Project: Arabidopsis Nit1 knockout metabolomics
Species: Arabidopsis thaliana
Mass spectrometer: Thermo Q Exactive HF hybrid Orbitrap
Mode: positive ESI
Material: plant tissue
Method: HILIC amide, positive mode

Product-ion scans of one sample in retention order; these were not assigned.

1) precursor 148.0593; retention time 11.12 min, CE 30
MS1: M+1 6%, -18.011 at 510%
	(148.0597, 999)
	(84.0444, 831)
	(89.0222, 760)
	(98.0603, 684)
	(103.0381, 683)
	(80.8856, 624)

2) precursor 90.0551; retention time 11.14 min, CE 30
	(72.0808, 999)
	(90.0554, 60)

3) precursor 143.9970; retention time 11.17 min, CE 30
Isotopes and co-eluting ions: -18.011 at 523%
	(98.0599, 999)

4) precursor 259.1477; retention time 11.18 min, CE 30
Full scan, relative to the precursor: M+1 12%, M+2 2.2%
	(154.9686, 999)
	(199.1569, 668)
	(113.0860, 639)
	(123.0918, 551)

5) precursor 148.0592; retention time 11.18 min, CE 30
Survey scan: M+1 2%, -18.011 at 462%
	(55.0545, 999)
	(148.0600, 789)
	(63.0067, 494)
	(54.9878, 425)

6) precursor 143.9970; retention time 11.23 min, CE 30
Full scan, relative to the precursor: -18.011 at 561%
	(98.0600, 999)
	(50.1739, 780)
	(73.1116, 707)
	(52.6798, 624)

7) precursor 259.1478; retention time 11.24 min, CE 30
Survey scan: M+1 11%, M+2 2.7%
	(154.9697, 999)
	(134.0754, 662)
	(208.8629, 579)
	(65.9582, 454)

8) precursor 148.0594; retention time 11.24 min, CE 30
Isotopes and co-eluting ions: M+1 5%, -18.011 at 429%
	(148.0592, 999)
	(55.0547, 463)
	(98.0602, 375)
	(82.0651, 336)

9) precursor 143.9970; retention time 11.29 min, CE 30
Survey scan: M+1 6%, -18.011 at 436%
	(98.0602, 999)
	(91.9066, 440)

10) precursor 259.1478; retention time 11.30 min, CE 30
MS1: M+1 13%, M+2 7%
	(154.9691, 999)
	(248.2546, 513)
	(63.9245, 434)
	(174.2010, 396)

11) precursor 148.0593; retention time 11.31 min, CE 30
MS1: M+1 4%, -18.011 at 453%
	(63.0068, 999)
	(148.0591, 696)
	(82.0651, 695)
	(55.0546, 598)
	(100.0490, 509)

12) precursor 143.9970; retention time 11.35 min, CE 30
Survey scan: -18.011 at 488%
	(98.0602, 999)
	(60.0879, 612)

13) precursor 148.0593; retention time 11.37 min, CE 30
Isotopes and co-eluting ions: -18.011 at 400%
	(148.0599, 999)
	(55.0544, 854)
	(77.7478, 567)
	(57.0563, 533)
	(60.1054, 519)
	(52.5499, 516)
	(117.5656, 511)
	(116.3624, 502)

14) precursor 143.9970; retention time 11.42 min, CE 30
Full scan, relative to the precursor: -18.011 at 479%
	(98.0601, 999)
	(84.9600, 654)
	(123.8904, 514)

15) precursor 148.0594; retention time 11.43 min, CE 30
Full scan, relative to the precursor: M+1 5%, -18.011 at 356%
	(148.0602, 999)
	(82.0653, 423)
	(63.3383, 283)

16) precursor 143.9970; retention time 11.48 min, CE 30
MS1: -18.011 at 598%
	(98.0599, 999)
	(103.8202, 592)
	(68.8830, 548)
	(122.7494, 545)
	(111.7387, 540)

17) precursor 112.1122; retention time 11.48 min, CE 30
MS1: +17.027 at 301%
	(112.1122, 999)
	(84.0810, 432)

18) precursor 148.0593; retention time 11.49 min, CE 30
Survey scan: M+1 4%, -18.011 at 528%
	(148.0593, 999)
	(55.0546, 712)
	(63.0065, 700)
	(103.0380, 546)
	(89.0222, 511)
	(98.0599, 506)

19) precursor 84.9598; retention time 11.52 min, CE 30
	(84.9599, 999)
	(56.9651, 689)
	(71.9519, 120)
	(57.0576, 88)
	(71.0732, 70)
	(57.0338, 28)
	(57.0532, 23)

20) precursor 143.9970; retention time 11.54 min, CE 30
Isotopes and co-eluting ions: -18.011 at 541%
	(98.0603, 999)
	(132.0475, 617)
	(123.1484, 607)

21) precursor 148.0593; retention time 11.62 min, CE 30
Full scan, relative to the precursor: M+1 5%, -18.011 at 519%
	(55.0546, 999)
	(63.0069, 977)
	(84.0443, 754)
	(98.0601, 662)
	(104.1251, 627)

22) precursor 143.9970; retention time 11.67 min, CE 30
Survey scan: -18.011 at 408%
	(98.0603, 999)
	(58.0606, 447)

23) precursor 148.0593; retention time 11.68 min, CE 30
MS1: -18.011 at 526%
	(148.0594, 999)
	(103.0381, 735)
	(84.0444, 717)
	(67.0014, 692)
	(51.9226, 586)

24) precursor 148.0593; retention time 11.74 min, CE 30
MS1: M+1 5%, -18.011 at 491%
	(148.0597, 999)
	(84.0446, 862)
	(111.8950, 608)
	(63.0067, 602)

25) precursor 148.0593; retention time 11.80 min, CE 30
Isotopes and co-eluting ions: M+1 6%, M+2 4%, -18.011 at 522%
	(148.0594, 999)
	(55.0547, 768)
	(89.0223, 762)
	(63.0067, 645)
	(84.0445, 639)
	(103.0377, 531)
	(93.0777, 448)

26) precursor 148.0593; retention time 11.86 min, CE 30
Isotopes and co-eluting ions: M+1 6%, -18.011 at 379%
	(82.0652, 999)
	(63.0065, 977)
	(148.0595, 671)
	(103.0378, 647)
	(117.8624, 622)
	(144.0741, 608)
	(135.1571, 603)

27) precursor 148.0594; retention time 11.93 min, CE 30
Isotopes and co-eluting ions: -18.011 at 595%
	(148.0590, 999)
	(84.0442, 762)
	(55.0544, 595)
	(102.0544, 547)
	(146.0424, 513)
	(53.9377, 490)

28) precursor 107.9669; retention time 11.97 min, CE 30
	(80.0494, 999)
	(60.8753, 213)
	(53.3153, 206)
	(51.0319, 198)

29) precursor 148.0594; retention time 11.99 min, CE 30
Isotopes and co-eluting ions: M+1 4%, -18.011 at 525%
	(84.0441, 999)
	(148.0607, 984)
	(87.6581, 824)
	(63.0069, 813)
	(129.6774, 813)
	(66.3575, 672)

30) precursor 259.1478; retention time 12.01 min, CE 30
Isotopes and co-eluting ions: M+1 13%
	(154.9692, 999)
	(221.8513, 77)
	(173.9667, 74)
	(59.8991, 71)

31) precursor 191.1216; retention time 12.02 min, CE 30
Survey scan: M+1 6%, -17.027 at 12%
	(105.9627, 999)
	(146.0630, 896)
	(76.8912, 214)

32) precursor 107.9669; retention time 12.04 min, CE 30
	(80.0495, 999)
	(55.3928, 258)
	(53.8782, 254)
	(59.0545, 252)
	(97.8517, 227)

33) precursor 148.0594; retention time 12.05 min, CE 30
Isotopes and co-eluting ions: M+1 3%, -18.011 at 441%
	(148.0593, 999)
	(55.0548, 822)
	(98.0598, 653)
	(103.0384, 560)
	(82.0650, 484)
	(63.0068, 449)
	(79.0131, 421)

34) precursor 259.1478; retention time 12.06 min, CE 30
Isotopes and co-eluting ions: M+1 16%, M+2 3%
	(154.9692, 999)
	(217.8353, 215)
	(62.9821, 99)
	(186.8544, 77)

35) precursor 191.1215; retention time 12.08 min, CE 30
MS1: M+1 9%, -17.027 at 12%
	(146.0632, 999)
	(105.9635, 917)
	(109.1008, 530)
	(87.0265, 435)

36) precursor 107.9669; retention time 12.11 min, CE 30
	(80.0495, 999)
	(75.2252, 450)

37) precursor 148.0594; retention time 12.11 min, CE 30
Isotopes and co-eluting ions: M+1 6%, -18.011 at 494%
	(55.0545, 999)
	(103.0379, 969)
	(84.0445, 880)
	(63.0068, 766)
	(148.0592, 673)
	(82.0650, 646)
	(114.0882, 634)
	(112.0248, 628)
	(98.0602, 612)
	(144.8504, 581)

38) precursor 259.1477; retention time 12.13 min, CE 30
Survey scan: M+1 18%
	(154.9690, 999)
	(222.3352, 74)
	(66.2530, 68)
	(130.6469, 67)
	(165.5428, 66)
	(79.6171, 65)
	(69.9408, 55)

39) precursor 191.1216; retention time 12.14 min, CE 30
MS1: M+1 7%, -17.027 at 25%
	(105.9630, 999)
	(146.0631, 860)
	(68.0499, 544)
	(132.0646, 534)

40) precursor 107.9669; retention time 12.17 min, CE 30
	(80.0494, 999)
	(74.4827, 470)
	(75.7600, 409)

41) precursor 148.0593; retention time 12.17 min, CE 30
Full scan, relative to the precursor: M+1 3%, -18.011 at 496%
	(84.0447, 999)
	(148.0596, 935)
	(96.8315, 650)
	(62.9244, 623)
	(87.8298, 616)

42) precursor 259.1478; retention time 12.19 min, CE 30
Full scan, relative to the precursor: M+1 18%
	(154.9694, 999)
	(96.9278, 70)
	(202.8369, 64)
	(252.1890, 58)

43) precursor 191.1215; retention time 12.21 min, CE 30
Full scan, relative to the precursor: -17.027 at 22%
	(105.9629, 999)
	(172.1205, 527)
	(101.0711, 448)

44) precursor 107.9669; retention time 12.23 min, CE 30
	(80.0496, 999)
	(59.1273, 675)
	(62.5055, 623)
	(53.4759, 589)
	(81.8064, 584)
	(64.1062, 569)
	(81.3328, 522)

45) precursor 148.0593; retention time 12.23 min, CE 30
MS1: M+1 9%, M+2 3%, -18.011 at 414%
	(63.0064, 999)
	(131.0326, 939)
	(78.5900, 825)
	(105.3211, 823)
	(64.7550, 813)
	(70.6335, 756)
	(127.5301, 730)

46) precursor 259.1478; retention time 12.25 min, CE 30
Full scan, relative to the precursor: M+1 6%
	(154.9691, 999)
	(62.9821, 69)
	(235.9763, 54)
	(98.9616, 54)
	(77.9854, 54)
	(163.0174, 53)
	(130.8861, 50)

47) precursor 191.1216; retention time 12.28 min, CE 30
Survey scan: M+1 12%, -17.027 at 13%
	(105.9630, 999)
	(146.0624, 921)
	(58.9823, 604)

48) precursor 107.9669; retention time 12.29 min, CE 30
	(80.0494, 999)
	(95.6930, 656)
	(104.3332, 621)
	(74.8876, 612)
	(72.2406, 594)
	(73.7187, 590)

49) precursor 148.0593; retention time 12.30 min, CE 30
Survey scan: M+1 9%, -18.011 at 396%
	(84.0444, 999)
	(148.0594, 940)
	(63.0066, 741)
	(129.8884, 668)
	(103.0371, 639)
	(55.0545, 590)
	(83.1166, 494)

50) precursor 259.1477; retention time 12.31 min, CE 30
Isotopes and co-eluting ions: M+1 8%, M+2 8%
	(154.9691, 999)
	(217.2453, 190)
	(217.2675, 60)
	(173.1001, 57)
	(69.9575, 51)
	(76.0461, 50)
	(137.0273, 44)

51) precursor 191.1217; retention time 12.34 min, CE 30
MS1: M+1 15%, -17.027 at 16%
	(146.0629, 999)
	(167.9644, 800)
	(105.9630, 743)
	(191.1254, 642)

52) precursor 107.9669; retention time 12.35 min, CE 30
	(80.0497, 999)
	(89.4352, 479)
	(99.2062, 437)
	(75.4014, 407)
	(56.0927, 396)

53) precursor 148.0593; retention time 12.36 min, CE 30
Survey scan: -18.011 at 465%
	(148.0591, 999)
	(82.0651, 807)
	(72.6939, 532)
	(58.1452, 507)

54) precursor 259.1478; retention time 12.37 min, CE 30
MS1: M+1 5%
	(154.9692, 999)
	(62.9821, 66)
	(88.0550, 57)
	(233.9643, 55)
	(143.1209, 55)
	(50.9635, 51)
	(62.9069, 46)

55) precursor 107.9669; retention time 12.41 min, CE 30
	(80.0496, 999)
	(89.5473, 408)

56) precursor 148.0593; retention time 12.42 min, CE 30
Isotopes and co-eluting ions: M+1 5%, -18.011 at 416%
	(148.0581, 999)
	(84.0443, 856)
	(98.0601, 762)
	(63.0067, 745)
	(113.0137, 601)

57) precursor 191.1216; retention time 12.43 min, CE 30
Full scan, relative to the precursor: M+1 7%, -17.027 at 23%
	(105.9633, 999)
	(146.0632, 588)
	(70.9251, 425)

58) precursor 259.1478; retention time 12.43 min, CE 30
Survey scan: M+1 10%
	(154.9691, 999)
	(62.9820, 92)
	(148.9830, 50)
	(155.0793, 47)

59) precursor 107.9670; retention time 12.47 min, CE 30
	(80.0498, 999)
	(52.5922, 569)
	(91.3316, 524)
	(101.2835, 519)
	(76.7750, 517)
	(90.5058, 495)
	(52.2794, 461)
	(69.3590, 436)

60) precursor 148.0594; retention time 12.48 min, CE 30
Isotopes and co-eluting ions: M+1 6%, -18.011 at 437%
	(148.0596, 999)
	(84.0444, 777)
	(55.0546, 774)
	(103.0380, 737)
	(63.0067, 490)

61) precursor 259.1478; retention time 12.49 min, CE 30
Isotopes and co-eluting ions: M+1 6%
	(154.9694, 999)
	(62.9820, 85)
	(75.9494, 51)
	(96.0496, 43)

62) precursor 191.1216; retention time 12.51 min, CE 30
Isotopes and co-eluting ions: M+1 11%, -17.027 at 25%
	(146.0623, 999)
	(63.3232, 777)
	(188.7697, 686)
	(142.3826, 657)
	(79.1896, 634)

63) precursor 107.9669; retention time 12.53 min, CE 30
	(80.0495, 999)
	(99.8694, 624)
	(83.0743, 527)
	(90.8878, 455)

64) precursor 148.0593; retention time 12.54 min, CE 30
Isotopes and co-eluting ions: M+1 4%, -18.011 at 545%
	(84.0445, 999)
	(148.0597, 651)
	(100.9140, 537)

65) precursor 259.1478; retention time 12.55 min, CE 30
	(154.9691, 999)
	(220.2858, 112)
	(150.2099, 80)
	(108.3496, 62)
	(95.9810, 57)
	(94.9425, 57)
	(95.1841, 52)
	(191.5491, 51)
	(97.6755, 50)

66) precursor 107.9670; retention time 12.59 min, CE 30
	(80.0497, 999)
	(52.5314, 449)
	(73.0519, 420)
	(54.5788, 412)

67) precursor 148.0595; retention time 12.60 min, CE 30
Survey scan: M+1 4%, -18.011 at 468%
	(82.0650, 999)
	(84.0445, 972)
	(148.0600, 644)
	(55.0546, 485)
	(89.0218, 475)

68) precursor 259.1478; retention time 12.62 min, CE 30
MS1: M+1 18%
	(154.9692, 999)
	(220.2965, 79)
	(62.9820, 60)
	(210.4556, 53)
	(58.3702, 50)
	(58.8244, 48)
	(69.8666, 47)
	(113.6999, 46)
	(99.9959, 46)
	(136.6196, 45)

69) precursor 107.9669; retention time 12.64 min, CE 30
	(80.0496, 999)
	(83.1712, 598)
	(77.9779, 551)
	(56.1399, 545)
	(68.5742, 544)
	(55.6990, 542)
	(51.3012, 486)

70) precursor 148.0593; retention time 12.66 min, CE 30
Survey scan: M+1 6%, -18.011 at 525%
	(148.0596, 999)
	(84.0442, 937)
	(55.0546, 672)
	(138.8288, 558)
	(51.0582, 482)

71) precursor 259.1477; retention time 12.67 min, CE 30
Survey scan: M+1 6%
	(154.9690, 999)
	(62.9819, 51)
	(179.8581, 51)
	(235.9799, 46)
	(70.9406, 45)

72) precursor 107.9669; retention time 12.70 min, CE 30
	(80.0494, 999)

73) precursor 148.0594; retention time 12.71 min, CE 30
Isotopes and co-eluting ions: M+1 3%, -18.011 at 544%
	(84.0443, 999)
	(82.0651, 572)
	(98.1066, 419)
	(92.8900, 406)
	(75.9031, 405)
	(91.0135, 392)
	(56.9560, 378)

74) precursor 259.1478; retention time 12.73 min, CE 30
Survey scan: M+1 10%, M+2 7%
	(154.9690, 999)
	(62.9819, 86)
	(165.0612, 61)
	(104.9398, 59)
	(101.1256, 52)

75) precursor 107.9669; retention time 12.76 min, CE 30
	(80.0495, 999)
	(83.7349, 569)
	(52.0893, 527)
	(55.0622, 487)

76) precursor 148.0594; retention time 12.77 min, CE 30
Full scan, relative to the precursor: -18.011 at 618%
	(84.0443, 999)
	(148.0598, 869)
	(96.6191, 465)

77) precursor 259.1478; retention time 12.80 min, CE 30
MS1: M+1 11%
	(154.9691, 999)
	(218.3316, 162)
	(62.9820, 76)
	(200.3391, 68)
	(58.4301, 63)
	(84.3483, 60)
	(62.0958, 59)
	(158.7106, 57)
	(80.5844, 53)
	(135.2229, 53)

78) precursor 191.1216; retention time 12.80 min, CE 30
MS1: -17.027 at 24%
	(146.0613, 999)

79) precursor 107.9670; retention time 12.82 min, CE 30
	(80.0499, 999)
	(104.9415, 940)
	(79.0285, 849)
	(85.0125, 793)

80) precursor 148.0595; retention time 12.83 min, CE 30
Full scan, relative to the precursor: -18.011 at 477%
	(84.0444, 999)
	(148.0598, 342)
	(64.8743, 231)
	(84.0845, 213)
	(65.1422, 211)
	(115.7393, 210)

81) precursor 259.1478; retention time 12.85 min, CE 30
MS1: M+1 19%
	(154.9692, 999)
	(62.9821, 96)
	(236.9138, 61)
	(105.0693, 56)

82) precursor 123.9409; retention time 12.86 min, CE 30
	(96.0442, 999)
	(80.0493, 780)

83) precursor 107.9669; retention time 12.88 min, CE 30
	(80.0495, 999)
	(92.4389, 708)
	(81.2281, 651)

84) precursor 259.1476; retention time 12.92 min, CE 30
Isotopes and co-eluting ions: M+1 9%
	(154.9691, 999)
	(220.2805, 110)
	(89.5846, 57)

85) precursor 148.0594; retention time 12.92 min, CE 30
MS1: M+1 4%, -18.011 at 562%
	(84.0444, 999)
	(148.0591, 661)
	(102.0551, 499)
	(56.0438, 488)
	(103.0382, 399)

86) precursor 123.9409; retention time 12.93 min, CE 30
	(96.0446, 999)
	(80.0492, 954)

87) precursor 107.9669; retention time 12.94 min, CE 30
	(80.0496, 999)
	(58.8296, 683)
	(58.3668, 581)
	(60.6407, 581)
	(86.3495, 577)
	(68.1373, 566)
	(63.4992, 558)

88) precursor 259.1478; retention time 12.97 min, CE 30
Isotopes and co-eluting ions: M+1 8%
	(154.9693, 999)
	(218.5156, 110)
	(54.5489, 66)
	(64.2703, 65)
	(123.5507, 63)
	(80.1316, 60)
	(78.7661, 59)
	(81.9498, 58)
	(51.4951, 53)

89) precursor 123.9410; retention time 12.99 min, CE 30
	(96.0444, 999)

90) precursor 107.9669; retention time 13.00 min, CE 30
	(82.7949, 999)
	(73.1080, 980)
	(103.4631, 909)
	(55.4911, 815)

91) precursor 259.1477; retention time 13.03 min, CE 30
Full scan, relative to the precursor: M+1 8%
	(154.9694, 999)
	(218.4404, 150)
	(217.0379, 68)
	(65.4942, 67)
	(75.5207, 64)
	(135.9008, 63)
	(125.7990, 63)
	(51.7747, 57)

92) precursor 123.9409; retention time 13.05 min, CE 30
	(96.0446, 999)
	(52.8940, 573)

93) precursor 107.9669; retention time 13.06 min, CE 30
	(80.0494, 999)
	(52.9022, 633)

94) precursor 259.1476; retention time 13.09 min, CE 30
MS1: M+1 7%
	(154.9691, 999)
	(62.9820, 90)
	(219.7206, 71)
	(244.9826, 64)
	(86.5101, 64)
	(87.5030, 64)

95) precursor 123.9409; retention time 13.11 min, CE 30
	(96.0446, 999)
	(54.9753, 727)
	(80.0498, 723)

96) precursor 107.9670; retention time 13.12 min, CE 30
	(80.0492, 999)
	(92.4234, 534)
	(51.8514, 473)
	(63.7876, 452)

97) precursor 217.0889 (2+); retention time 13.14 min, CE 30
	(143.9993, 999)
	(161.0259, 811)
	(142.9960, 729)
	(160.0222, 603)
	(96.0526, 258)
	(95.0495, 193)
	(217.0858, 185)
	(106.0484, 139)
	(57.0702, 125)
	(105.0450, 91)

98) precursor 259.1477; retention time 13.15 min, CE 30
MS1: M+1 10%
	(154.9699, 999)
	(218.8813, 119)
	(174.0127, 103)
	(218.8613, 98)
	(76.9010, 85)
	(185.8800, 74)
	(51.0100, 69)

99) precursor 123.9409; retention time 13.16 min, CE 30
	(96.0443, 999)
	(80.0493, 575)
	(55.8914, 521)

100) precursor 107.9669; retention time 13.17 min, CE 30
	(80.0489, 999)
	(105.1084, 889)
	(60.0836, 861)

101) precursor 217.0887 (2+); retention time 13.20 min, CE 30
	(143.9994, 999)
	(161.0260, 814)
	(142.9959, 662)
	(160.0225, 550)
	(96.0523, 217)
	(217.0872, 213)
	(95.0489, 155)
	(106.0482, 65)
	(57.0702, 54)
	(58.0736, 50)

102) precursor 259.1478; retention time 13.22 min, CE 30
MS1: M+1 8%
	(154.9694, 999)
	(202.2808, 87)
	(57.1043, 68)
	(79.2857, 65)

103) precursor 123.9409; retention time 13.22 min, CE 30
	(80.0497, 999)
	(83.0602, 870)
	(96.0446, 647)
	(64.8858, 439)

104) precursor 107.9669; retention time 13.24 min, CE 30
	(80.0495, 999)
	(79.9197, 629)
	(84.0501, 594)

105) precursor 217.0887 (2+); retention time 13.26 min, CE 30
	(143.9993, 999)
	(161.0261, 803)
	(142.9962, 727)
	(160.0224, 618)
	(96.0528, 299)
	(95.0495, 204)
	(106.0482, 158)
	(217.0899, 150)
	(57.0702, 126)
	(105.0449, 122)

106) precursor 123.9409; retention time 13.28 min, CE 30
	(80.0498, 999)

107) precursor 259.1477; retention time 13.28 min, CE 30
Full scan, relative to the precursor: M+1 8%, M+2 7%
	(154.9690, 999)
	(145.1643, 95)
	(149.9551, 90)
	(106.8449, 79)

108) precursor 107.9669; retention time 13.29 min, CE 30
	(80.0497, 999)
	(95.9738, 741)
	(96.0979, 697)

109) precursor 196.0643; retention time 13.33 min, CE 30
	(196.0648, 999)
	(84.0445, 361)
	(95.0860, 337)
	(81.0701, 273)

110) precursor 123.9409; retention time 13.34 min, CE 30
	(96.0444, 999)
	(83.0602, 677)

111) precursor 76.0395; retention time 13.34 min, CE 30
	(58.0656, 999)
	(76.0394, 662)
	(57.7715, 511)

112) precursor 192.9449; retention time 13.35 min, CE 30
	(107.9669, 999)
	(177.1859, 37)

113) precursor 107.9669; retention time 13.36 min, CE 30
	(80.0494, 999)
	(105.7166, 662)
	(54.5443, 642)
	(104.5841, 634)
	(50.0823, 610)

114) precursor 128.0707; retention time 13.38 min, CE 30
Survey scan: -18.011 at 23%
	(128.0712, 999)
	(82.0651, 674)
	(100.0754, 161)
	(110.0598, 152)

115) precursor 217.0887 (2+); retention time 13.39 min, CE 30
	(143.9994, 999)
	(161.0260, 705)
	(142.9961, 673)
	(160.0224, 537)
	(217.0874, 195)
	(96.0527, 192)
	(95.0491, 185)
	(106.0483, 122)
	(57.0703, 116)
	(58.0736, 84)

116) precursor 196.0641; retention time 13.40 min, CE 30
	(196.0646, 999)
	(84.0445, 329)
	(81.0700, 286)
	(95.0858, 280)

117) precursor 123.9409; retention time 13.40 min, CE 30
	(96.0446, 999)
	(54.0723, 778)
	(57.0298, 712)
	(78.0008, 712)

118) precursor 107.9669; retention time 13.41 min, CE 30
	(77.6212, 999)
	(80.0495, 953)
	(56.7552, 823)
